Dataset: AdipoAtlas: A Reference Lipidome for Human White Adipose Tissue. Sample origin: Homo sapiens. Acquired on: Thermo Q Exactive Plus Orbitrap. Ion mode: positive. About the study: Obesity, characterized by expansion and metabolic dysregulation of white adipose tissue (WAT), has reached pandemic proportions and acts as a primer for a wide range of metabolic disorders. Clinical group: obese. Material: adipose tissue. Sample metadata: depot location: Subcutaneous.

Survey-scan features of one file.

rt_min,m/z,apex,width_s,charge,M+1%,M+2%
1.54,183.088,2.2e5,7,-,-,-
1.55,434.322,4.1e5,12,-,-,-
1.55,214.084,3.4e5,9,-,-,-
1.55,164.128,2.8e5,9,-,-,-
1.56,170.027,2.6e5,39,-,-,-
1.56,184.064,2.2e5,4,-,-,-
1.57,744.554,5.1e5,11,-,-,-
1.58,244.085,1.5e6,9,-,-,-
1.58,284.099,4.5e5,12,-,-,-
1.58,167.093,4.0e5,4,-,-,-
1.58,768.555,2.1e5,16,-,-,-
1.59,171.102,3.7e5,4,-,-,-
1.60,211.133,9.4e5,7,1,13,-
1.60,745.557,2.7e5,12,-,-,-
1.61,350.196,2.6e6,24,1,23,-
1.61,548.372,7.3e5,14,2,58,-
1.61,603.535,4.2e5,6,1,40,-
1.61,218.212,4.1e5,10,-,-,-
1.61,213.149,3.7e5,7,-,-,-
1.61,430.961,3.5e5,18,-,-,-
1.61,562.388,3.5e5,13,2,59,-
1.61,477.322,3.0e5,23,-,-,-
1.61,394.267,2.4e5,22,-,-,-
1.62,480.335,1.8e6,10,2,50,-
1.62,627.535,1.2e6,11,1,45,-
1.62,270.218,9.2e5,11,1,17,-
1.62,521.257,7.8e5,18,1,26,-
1.62,786.565,5.1e5,10,1,52,-
1.62,504.382,4.3e5,7,2,44,-
1.62,446.260,3.6e5,28,-,-,-
1.62,520.377,3.2e5,10,2,52,-
1.62,742.539,2.9e5,11,-,-,-
1.62,438.239,2.6e5,10,-,-,-
1.62,625.519,2.4e5,20,-,-,-
1.62,605.551,2.3e5,14,-,-,-
1.62,575.504,2.2e5,3,-,-,-
1.63,470.333,2.2e6,13,1,16,-
1.63,505.390,8.1e5,12,-,-,-
1.63,744.510,7.5e5,27,2,92,-
1.63,202.000,7.4e5,76,-,-,-
1.63,760.549,5.2e5,5,1,39,-
1.63,781.041,5.1e5,22,-,-,-
1.63,759.028,4.5e5,15,-,-,-
1.63,887.565,4.2e5,9,1,60,-
1.63,788.581,4.1e5,9,1,51,-
1.63,255.028,3.9e5,3,-,-,-
1.63,577.519,3.6e5,5,1,45,-
1.63,227.212,3.5e5,11,-,-,-
1.63,491.876,3.3e5,10,2,39,-
1.63,214.001,2.8e5,6,-,-,-
1.63,599.504,2.7e5,13,-,-,-
1.63,278.687,2.6e5,10,-,-,-
1.63,477.359,2.4e5,10,2,56,-
1.63,196.028,2.4e5,4,-,-,-
1.63,339.289,2.4e5,11,-,-,-
1.63,874.786,2.2e5,4,-,-,-
1.64,463.343,1.5e6,14,2,55,-
1.64,904.591,6.8e5,16,1,53,21
1.64,323.472,3.8e5,9,2,38,-
1.64,323.723,3.1e5,7,-,-,-
1.64,460.312,2.1e5,10,-,-,-
1.64,258.979,2.1e5,7,-,-,-
1.65,506.362,6.1e5,12,-,-,-
1.65,427.314,3.9e5,10,-,-,-
1.65,214.039,3.4e5,6,-,-,-
1.65,794.554,2.9e5,15,2,115,-
1.65,190.109,4.9e5,12,-,-,-
1.65,171.102,4.6e5,4,-,-,-
1.65,415.254,4.2e5,11,-,-,-
1.65,233.151,3.1e5,3,-,-,-
1.65,167.093,2.7e5,5,-,-,-
1.66,185.117,4.6e5,3,-,-,-
1.66,320.243,3.2e5,5,-,-,-
1.67,278.186,7.2e5,8,-,-,-
1.67,155.070,2.1e5,12,-,-,-
1.67,245.096,2.1e5,13,-,-,-
1.68,330.250,5.9e5,11,-,-,-
1.68,214.095,2.9e5,9,-,-,-
1.68,201.112,2.8e5,8,-,-,-
1.68,184.133,2.5e5,7,-,-,-
1.69,491.374,5.9e5,11,-,-,-
1.69,470.351,5.5e5,10,-,-,-
1.69,453.210,3.9e5,11,-,-,-
1.69,506.863,3.3e5,11,-,-,-
1.69,535.361,3.2e5,13,-,-,-
1.69,160.108,3.1e5,10,-,-,-
1.69,456.335,3.0e5,10,2,53,-
1.69,181.086,2.8e5,8,-,-,-
1.69,434.780,2.7e5,19,-,-,-
1.69,290.189,2.4e5,23,3,71,-
1.69,163.083,2.0e5,9,-,-,-
1.70,437.236,1.4e6,11,-,-,-
1.70,534.858,1.0e6,15,-,-,-
1.70,767.025,7.2e5,17,1,23,-
1.70,152.057,7.1e5,13,-,-,-
1.70,511.304,5.2e5,10,-,-,-
1.70,367.208,5.1e5,11,-,-,-
1.70,199.097,4.4e5,9,-,-,-
1.70,301.126,3.2e5,6,-,-,-
1.70,185.065,2.2e5,9,-,-,-
